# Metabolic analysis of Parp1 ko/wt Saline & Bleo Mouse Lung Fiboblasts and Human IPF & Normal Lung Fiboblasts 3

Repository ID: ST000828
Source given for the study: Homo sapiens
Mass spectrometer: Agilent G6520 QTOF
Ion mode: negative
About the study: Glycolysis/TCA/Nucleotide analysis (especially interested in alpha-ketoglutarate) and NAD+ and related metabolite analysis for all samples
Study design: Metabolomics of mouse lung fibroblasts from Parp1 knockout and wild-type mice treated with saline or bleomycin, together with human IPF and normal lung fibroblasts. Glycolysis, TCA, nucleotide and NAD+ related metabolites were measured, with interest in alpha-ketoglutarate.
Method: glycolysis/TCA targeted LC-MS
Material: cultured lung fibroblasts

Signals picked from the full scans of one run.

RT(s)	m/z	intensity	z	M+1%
1722	603.961	5.9e2	-	-
1723	325.184	8.5e2	-	-
1723	345.086	8.2e2	-	-
1723	177.041	7.8e2	-	-
1723	257.818	6.0e2	-	-
1723	256.993	5.7e2	-	-
1724	253.216	1.1e3	-	-
1724	724.488	7.0e2	-	-
1725	263.053	9.9e2	-	-
1726	176.986	8.6e2	-	-
1726	269.248	7.0e2	-	-
1727	330.919	1.0e3	-	-
1727	271.086	6.2e2	-	-
1728	274.053	8.7e2	-	-
1728	136.892	8.2e2	-	-
1728	253.219	7.6e2	-	-
1729	248.042	1.3e3	-	-
1729	941.003	6.8e2	-	-
1729	150.935	6.6e2	-	-
1730	1008.006	8.5e2	-	-
1730	305.020	7.3e2	-	-
1730	417.073	6.5e2	-	-
1731	299.002	8.4e2	-	-
1731	351.215	5.9e2	-	-
1732	250.979	7.6e2	-	-
1733	173.956	9.8e2	-	-
1734	194.906	1.6e3	-	-
1734	171.101	8.6e2	-	-
1735	116.972	1.1e3	-	-
1735	593.980	6.5e2	-	-
1736	691.974	1.4e3	-	-
1736	209.068	6.9e2	-	-
1736	715.972	6.6e2	-	-
1736	897.017	6.1e2	-	-
1736	357.931	6.0e2	-	-
1737	330.919	8.4e2	-	-
1737	177.037	7.6e2	-	-
1738	345.090	6.8e2	-	-
1739	258.922	1.3e3	-	-
1739	265.145	9.0e2	-	-
1739	339.028	6.2e2	-	-
1739	116.070	6.1e2	-	-
1741	325.182	1.2e3	-	-
1741	423.087	6.4e2	-	-
1742	325.018	7.7e2	-	-
1743	969.011	6.3e2	-	-
1743	92.927	6.0e2	-	-
1744	1007.993	9.5e2	-	-
1744	234.923	7.0e2	-	-
1744	305.017	6.8e2	-	-
1744	262.060	6.1e2	-	-
1747	271.083	7.2e2	-	-
1747	209.935	6.3e2	-	-
1747	727.542	5.8e2	1	48
1749	330.916	1.1e3	-	-
1749	195.033	6.3e2	-	-
1749	255.819	6.0e2	-	-
1750	263.051	1.3e3	-	-
1751	312.907	8.0e2	-	-
1751	417.070	7.5e2	-	-
1751	209.067	6.1e2	-	-
1752	171.100	8.9e2	-	-
1752	151.049	7.5e2	-	-
1752	288.905	7.5e2	-	-
1753	209.933	7.9e2	-	-
1754	968.999	6.6e2	-	-
1754	279.234	5.8e2	-	-
1755	174.988	7.8e2	-	-
1755	715.976	7.6e2	-	-
1756	265.145	9.2e2	-	-
1757	227.200	1.5e3	-	-
1757	130.084	6.9e2	-	-
1758	305.021	9.5e2	-	-
1758	693.971	9.1e2	-	-
1758	183.005	7.2e2	-	-
1759	121.031	1.3e3	-	-
1760	435.083	8.1e2	-	-
1760	279.230	6.6e2	-	-
1760	177.040	6.4e2	-	-
1761	194.906	1.4e3	-	-
1762	176.988	1.2e3	-	-
1762	897.015	8.6e2	-	-
1762	828.989	8.6e2	-	-
1762	201.038	7.5e2	-	-
1762	709.945	6.5e2	-	-
1762	989.008	6.1e2	-	-
1762	969.007	6.0e2	-	-
1763	192.959	6.4e2	-	-
1765	174.955	9.7e2	-	-
1765	724.480	7.0e2	-	-
1765	209.068	6.9e2	-	-
1766	173.957	9.7e2	-	-
1766	423.095	7.8e2	-	-
1766	112.986	7.0e2	-	-
1767	305.023	8.2e2	-	-
1767	693.965	7.1e2	-	-
1767	336.898	6.5e2	-	-
1768	1008.005	1.0e3	-	-
1768	265.149	9.0e2	-	-
1768	347.009	7.8e2	-	-
